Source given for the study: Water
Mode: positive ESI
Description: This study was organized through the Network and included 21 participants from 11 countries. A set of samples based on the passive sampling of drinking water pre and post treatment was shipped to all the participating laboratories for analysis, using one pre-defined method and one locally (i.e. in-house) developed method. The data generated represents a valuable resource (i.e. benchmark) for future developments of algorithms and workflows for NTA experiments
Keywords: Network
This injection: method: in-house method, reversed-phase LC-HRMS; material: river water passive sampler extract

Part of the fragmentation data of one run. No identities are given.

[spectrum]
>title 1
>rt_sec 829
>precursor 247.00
m/e       height
55.0548   29
67.0545   31
81.0692   43
81.0710   38
91.0539   32
93.0678   34
95.0859   52
98.9838   100
98.9858   47
105.0705  34
117.0710  33
119.0847  47
119.0869  47
121.1020  42
131.0861  41
141.0690  36
145.1006  34
147.1160  31
157.1009  33
159.1167  31
159.1179  31
179.0864  30

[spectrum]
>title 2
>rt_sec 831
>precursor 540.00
m/e       height
120.0811  42
133.0997  39
147.1173  49
175.1131  38
270.1851  100
270.1902  55
298.1780  44
383.2727  59
501.3163  43
511.3064  46
513.2488  39
513.2903  42
515.2411  96
515.2457  90
515.2550  70
515.2620  71
515.2851  40
516.2468  41
525.2842  38
526.3254  69
526.3325  54
527.3302  51

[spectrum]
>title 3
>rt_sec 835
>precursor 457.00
m/e       height
81.0701   46
95.0859   47
109.0998  48
119.0858  64
121.0997  88
121.1020  74
133.1009  73
135.1169  55
145.1006  46
145.1018  59
147.1147  47
147.1160  100
149.0955  46
159.1154  51
159.1166  60
161.0947  50
161.0960  54
161.1323  46
161.1349  48
171.1162  46
173.0948  46
455.2791  48

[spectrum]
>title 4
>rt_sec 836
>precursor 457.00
m/e       height
95.0859   53
119.0858  64
121.0997  53
121.1020  52
123.1170  49
133.0998  100
133.1021  80
135.0801  59
135.1157  60
147.1160  49
147.1173  56
149.0955  47
159.1167  52
159.1180  62
161.1310  55
171.1163  55
173.1311  52
173.1324  45
173.1338  48
441.2581  47
453.2979  47
455.3162  56

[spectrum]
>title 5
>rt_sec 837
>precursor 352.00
m/e       height
59.0302   100
59.0318   48
73.0460   67
73.0477   47
91.0539   43
95.0839   39
99.0620   44
119.0836  38
119.0858  52
121.1009  59
123.0808  34
131.0849  44
133.0986  38
133.1010  57
145.1019  57
147.1148  40
147.1160  40
147.1173  32
159.1167  38
159.1180  41
185.1315  35
341.0953  35

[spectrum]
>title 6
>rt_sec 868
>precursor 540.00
m/e       height
124.0745  39
124.0779  27
145.1006  33
147.1160  26
184.0695  35
184.0708  30
184.0722  58
184.0736  100
184.0750  48
184.0764  33
311.2570  26
509.2872  25
511.2695  29
513.2766  27
513.3089  28
513.3159  30
515.2411  31
515.2435  24
515.2481  27
515.2944  26
527.2670  31
527.2904  27

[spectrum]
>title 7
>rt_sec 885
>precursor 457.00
m/e       height
95.0850   45
105.0716  46
119.0859  58
121.1009  71
123.1159  50
133.0998  62
135.1170  59
145.1007  41
147.1161  56
157.1010  38
159.1168  56
161.1337  47
173.1325  42
187.1461  44
199.1493  61
213.1628  36
217.1577  48
435.3238  56
435.3302  44
453.3307  71
453.3350  100
453.3394  57

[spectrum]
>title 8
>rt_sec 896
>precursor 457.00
m/e       height
95.0850   53
95.0880   53
107.0853  48
109.1021  57
121.0998  100
121.1032  52
133.1010  68
133.1034  48
145.1007  51
147.1161  84
147.1186  52
159.1155  51
159.1168  59
159.1181  55
173.1312  51
201.1633  47
451.2843  67
453.3004  49
453.3351  53
455.3079  51
455.3122  60
455.3144  68

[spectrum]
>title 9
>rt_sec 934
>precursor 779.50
m/e       height
373.2369  36
759.4530  31
759.4586  37
759.4642  42
759.4727  46
760.4601  23
760.4657  19
760.4769  19
777.4689  100
777.4802  70
777.4859  52
777.5059  22

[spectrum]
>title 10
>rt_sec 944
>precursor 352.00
m/e       height
59.0310   100
67.0536   32
69.0698   34
73.0460   47
75.0258   72
81.0692   37
95.0859   45
99.0620   37
109.1009  37
119.0847  41
121.1009  43
133.1009  34
159.1167  32
181.0995  56
181.1022  47
277.1958  73
311.1670  36
311.3092  33
337.2521  35
339.2715  37
340.3889  37
340.3945  35

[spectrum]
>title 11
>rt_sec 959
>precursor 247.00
m/e       height
55.0533   50
55.0548   44
57.0695   47
67.0544   69
79.0541   45
81.0691   38
95.0858   41
98.9827   70
98.9847   61
98.9868   43
105.0683  40
105.0704  38
105.0725  46
107.0851  57
119.0846  100
119.0868  43
133.0985  41
133.1008  70
147.1172  48
203.1768  46
203.1812  49
215.1800  39

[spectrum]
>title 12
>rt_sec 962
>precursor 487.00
m/e       height
89.0593   19
133.0859  27
133.1000  28
283.1728  25
479.2773  23
479.3264  27
479.3465  98
479.3532  100
479.3666  22
480.3435  29
480.3479  24
480.3524  46
481.3056  17
481.3347  15
483.2979  15
483.3046  19
483.3427  17
485.3234  15

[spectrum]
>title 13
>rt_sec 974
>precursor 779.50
m/e       height
89.0581   35
133.0844  100
177.1091  47
746.5106  59
746.5162  64
746.5246  85
746.5441  59
746.5497  56
746.5580  78
746.5664  60
747.5258  38
747.5342  47
747.5510  38
760.5328  46
776.5667  51
776.5724  61
777.4655  36
777.4741  55
777.4826  51
777.4940  37
777.5822  32

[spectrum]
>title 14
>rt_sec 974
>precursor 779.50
m/e       height
89.0601   52
103.0377  52
133.0869  79
177.1106  51
184.0709  34
741.3928  31
746.5140  64
746.5224  85
746.5280  94
746.5335  99
746.5419  54
746.5502  50
746.5587  100
746.5670  49
747.5236  38
747.5543  43
751.4654  40
776.5701  60
776.5758  70
777.4690  59
777.4946  37
777.5771  33

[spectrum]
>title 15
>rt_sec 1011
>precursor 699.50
m/e       height
133.0858  19
184.0738  41
663.2727  27
663.2885  51
663.4172  16
664.2849  27
664.2902  21
667.4130  22
669.2992  19
673.4053  25
673.4185  53
673.4265  58
673.4318  100
673.4423  37
673.4583  25
673.4688  20
674.4199  31
674.4331  48
675.4246  19
697.4427  19

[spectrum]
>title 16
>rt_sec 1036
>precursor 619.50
m/e       height
334.2383  36
334.2421  52
352.2516  55
588.5091  75
588.5165  50
588.5240  32
595.1671  100
595.1745  55
596.1782  33
597.1652  55
598.1706  36
599.1593  33
599.4266  80
599.4341  44
600.4288  46
611.5289  32

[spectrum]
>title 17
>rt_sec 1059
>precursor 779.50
m/e       height
184.0724  100
184.0765  50
741.4431  40
741.4515  63
741.4626  72
741.4681  50
741.4821  19
742.4521  25
742.4576  31
742.4632  31
743.4617  19
765.4380  23
765.4493  54
765.4550  46
765.4606  28
765.4663  46
766.4632  36

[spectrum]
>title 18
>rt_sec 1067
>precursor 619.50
m/e       height
145.0598  39
283.2612  30
308.2592  20
334.2377  26
334.2414  32
352.2490  54
381.2770  18
395.2892  20
583.4245  42
583.4319  100
583.4417  40
583.4467  31
583.4540  19
584.4330  21
584.4379  27
585.4424  22
588.4634  22
589.2781  19
595.2555  26
609.2638  25

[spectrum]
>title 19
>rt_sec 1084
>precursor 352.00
m/e       height
57.0694   7
59.0309   100
60.0307   7
69.0688   5
73.0467   76
75.0257   10
83.0853   7
85.0472   7
87.0624   17
97.1003   8
99.0618   37
101.0778  7
111.1158  5
113.0789  6
127.0931  15
311.3105  14
312.3159  7

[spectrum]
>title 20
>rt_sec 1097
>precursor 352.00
m/e       height
57.0695   7
59.0310   100
60.0308   6
73.0468   70
75.0267   6
83.0844   8
85.0464   9
87.0616   19
97.1004   8
99.0619   37
101.0790  6
111.1160  6
113.0790  6
127.0933  14
129.1086  6
143.1246  7
311.3127  13
312.3146  8
329.3218  6

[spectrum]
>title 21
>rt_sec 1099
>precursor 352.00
m/e       height
57.0695   8
59.0301   100
60.0300   7
73.0459   76
75.0258   8
85.0463   11
87.0616   19
97.1004   7
99.0619   39
101.0769  7
111.1160  6
113.0768  7
127.0932  18
129.1086  7
143.1246  7
157.1405  6
311.3108  16
312.3145  7

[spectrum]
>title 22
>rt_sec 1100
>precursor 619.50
m/e       height
133.0502  32
311.3109  42
352.2531  35
593.2709  94
593.2809  80
594.2755  47
594.2805  40
595.2535  48
595.2585  52
607.2410  35
607.2510  100
607.2586  66
607.2636  38
608.2548  31

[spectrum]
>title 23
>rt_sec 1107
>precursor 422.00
m/e       height
69.0698   59
83.0855   100
95.0860   62
109.0647  48
109.1010  46
121.1009  55
123.1159  48
133.1022  54
135.1170  56
147.1161  51
149.0246  49
149.1330  48
163.1490  48
177.1636  45
407.3649  94
407.3690  84
408.3686  46
408.3727  55
409.3507  46
411.3578  93
411.3640  91
411.3682  52

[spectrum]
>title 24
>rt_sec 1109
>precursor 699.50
m/e       height
184.0721  100
463.3508  9
575.5007  16
575.5056  11

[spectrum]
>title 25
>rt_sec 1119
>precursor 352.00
m/e       height
57.0694   9
59.0293   27
59.0309   100
59.0325   18
73.0441   11
73.0459   67
73.0476   42
85.0463   10
87.0606   10
87.0625   18
97.1003   8
99.0598   13
99.0619   33
99.0639   15
101.0779  7
113.0768  8
127.0932  17
127.0955  9
311.3089  11
311.3107  13
311.3125  14
311.3143  8

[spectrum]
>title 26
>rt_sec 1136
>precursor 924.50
m/e       height
603.5425  15
625.2610  17
625.2712  15
643.2807  22
921.5613  43
921.5706  100
921.5768  49
921.5922  41
921.6077  16
922.5559  19
922.5714  45
922.5807  43

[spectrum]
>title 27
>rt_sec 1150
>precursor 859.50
m/e       height
184.0722  100
184.0750  56
822.5934  11
824.6023  11
834.5952  22
834.6041  15
834.6129  12
835.5948  11

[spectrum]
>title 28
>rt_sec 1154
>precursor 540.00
m/e       height
57.0695   66
67.0544   38
69.0689   45
69.0706   42
71.0848   36
71.0865   36
81.0692   100
81.0710   34
83.0863   39
95.0839   43
95.0859   38
95.0879   32
97.1004   34
109.1009  39
121.1008  58
123.1158  35
135.1169  43
521.4626  33
531.2365  36
531.2389  41

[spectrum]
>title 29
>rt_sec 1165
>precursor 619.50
m/e       height
133.0491  63
311.3129  62
548.1550  60
548.1646  60
550.1613  49
550.1852  53
566.1686  57
566.1758  56
566.1807  48
580.1863  100
580.1936  79
581.1944  39
603.5380  75

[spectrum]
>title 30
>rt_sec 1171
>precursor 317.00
m/e       height
59.0302   72
59.0317   58
59.0333   20
69.0689   5
73.0451   19
73.0468   36
73.0486   13
73.0503   6
75.0258   13
75.0276   10
83.0844   6
87.0626   10
95.0849   6
98.9817   33
98.9837   100
98.9858   43
98.9878   16
99.0619   15
99.0640   6
99.0660   8
127.0944  8
174.9916  7

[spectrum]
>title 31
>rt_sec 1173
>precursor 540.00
m/e       height
81.0701   72
83.0854   67
95.0869   67
109.1009  66
135.1169  78
523.4641  69
523.4711  75
535.2685  66
535.4786  100

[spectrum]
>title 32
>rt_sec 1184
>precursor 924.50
m/e       height
607.4899  76
903.5444  88
903.5566  100
903.5720  77

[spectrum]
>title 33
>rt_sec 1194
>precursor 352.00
m/e       height
57.0695   7
59.0310   100
60.0309   8
73.0460   87
83.0845   7
85.0464   9
87.0626   21
97.1005   10
99.0620   44
113.0780  10
127.0945  17
143.1235  7
311.3111  20
312.3129  7
312.3165  9
329.3220  9

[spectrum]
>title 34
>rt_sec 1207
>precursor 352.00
m/e       height
57.0695   6
59.0309   100
60.0308   7
69.0689   6
71.0848   6
73.0459   83
83.0844   6
85.0463   7
87.0616   18
97.1004   8
99.0619   41
101.0769  7
111.1160  6
113.0790  6
127.0932  16
129.1097  6
311.3109  17
312.3127  7
329.3255  7

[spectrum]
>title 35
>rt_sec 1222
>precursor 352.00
m/e       height
57.0695   6
59.0310   100
60.0309   6
73.0468   66
83.0845   5
85.0473   5
87.0617   14
97.1004   6
99.0620   31
113.0791  5
115.0932  5
127.0945  12
129.1086  4
143.1259  5
157.1393  5
311.3110  17
312.3147  6
329.3219  6

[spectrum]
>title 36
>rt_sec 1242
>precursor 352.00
m/e       height
57.0694   6
59.0309   100
60.0308   6
73.0467   61
85.0463   7
87.0615   22
97.1003   8
99.0618   36
101.0768  8
115.0942  7
127.0943  16
129.1085  6
311.3106  19
312.3143  6

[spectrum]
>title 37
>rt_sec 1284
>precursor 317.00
m/e       height
57.0695   5
59.0294   20
59.0310   31
59.0326   11
59.0341   6
73.0451   12
73.0469   9
73.0486   5
75.0259   21
75.0285   9
83.0845   5
98.9818   41
98.9838   100
98.9858   43
98.9879   29
99.0600   7
127.0933  5
164.8739  9
164.8765  7
174.9930  10
174.9957  14
251.0416  7

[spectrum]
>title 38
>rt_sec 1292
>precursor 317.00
m/e       height
57.0703   5
59.0310   34
73.0460   15
75.0250   8
97.1005   7
98.9849   100
99.0590   5
152.0607  7
153.0703  4
164.8714  8
174.9918  11
215.0262  5
226.9097  4
254.8686  5
313.2733  4

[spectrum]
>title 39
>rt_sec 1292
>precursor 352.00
m/e       height
59.0310   100
61.0280   5
69.0690   5
73.0469   50
83.0845   7
85.0465   7
87.0617   16
97.1005   6
99.0620   31
113.0781  8
127.0934  14
129.1076  5
311.3095  23
312.3167  8

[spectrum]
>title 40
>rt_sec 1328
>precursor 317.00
m/e       height
57.0696   9
59.0295   12
59.0311   24
59.0326   34
73.0461   9
75.0242   9
75.0260   26
75.0277   9
75.0313   7
77.0377   7
98.9819   37
98.9839   100
98.9860   47
98.9880   34
98.9900   16
99.0621   10
164.8728  14
164.8741  21
164.8754  16
174.9919  9
178.8888  9
215.0248  14

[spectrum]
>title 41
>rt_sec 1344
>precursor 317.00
m/e       height
57.0695   6
59.0294   11
59.0317   37
59.0341   9
73.0451   15
73.0468   17
73.0486   8
73.0555   9
75.0249   8
75.0267   20
80.9470   6
87.0607   6
98.9827   100
98.9858   45
98.9878   21
99.0619   6
127.0932  8
164.8725  14
174.9888  12
174.9915  10
174.9956  8
240.8877  8

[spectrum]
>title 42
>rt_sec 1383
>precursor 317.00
m/e       height
59.0309   16
69.0705   6
73.0468   14
75.0258   16
81.0709   6
87.0616   8
98.9837   100
99.0608   7
129.1062  6
152.0629  6
153.0687  8
164.8711  12
164.8737  10
165.8736  8
174.9901  18
178.8869  10
179.8887  6
254.8649  8

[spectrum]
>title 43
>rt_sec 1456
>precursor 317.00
m/e       height
59.0309   17
71.0306   4
73.0477   11
98.9837   100
99.0609   8
152.0618  11
153.0675  6
164.8725  6
174.9902  17
174.9942  30
176.9855  8
215.0244  9
228.0929  6
233.0371  8
251.0462  8
311.3145  9

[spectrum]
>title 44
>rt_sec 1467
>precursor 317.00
m/e       height
57.0702   7
59.0293   16
59.0309   21
59.0325   19
59.0340   12
59.0395   5
73.0459   11
73.0476   9
75.0258   7
98.9806   31
98.9837   100
98.9857   51
98.9877   18
99.0619   5
153.0700  7
174.9901  9
174.9914  9
174.9928  11
174.9941  11
176.9854  9
233.0339  9
251.0429  7

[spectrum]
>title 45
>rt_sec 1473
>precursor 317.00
m/e       height
59.0301   23
69.0689   6
73.0476   20
87.0625   8
98.9837   100
111.1181  6
113.0768  6
127.0920  9
174.9915  18
174.9955  11
176.9882  10
176.9909  9
215.0258  9
233.0355  6
250.9993  6
251.0445  7
254.8665  6
311.3126  7

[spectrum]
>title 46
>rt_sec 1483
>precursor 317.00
m/e       height
57.0711   5
59.0287   9
59.0303   18
59.0318   23
59.0342   5
59.0365   7
73.0452   4
73.0469   17
77.0377   4
98.9818   37
98.9839   100
98.9859   32
99.0611   5
152.0607  4
152.0620  4
152.0645  4
153.0678  4
153.0703  4
174.9918  6
215.0262  13
215.0307  6
216.0329  6
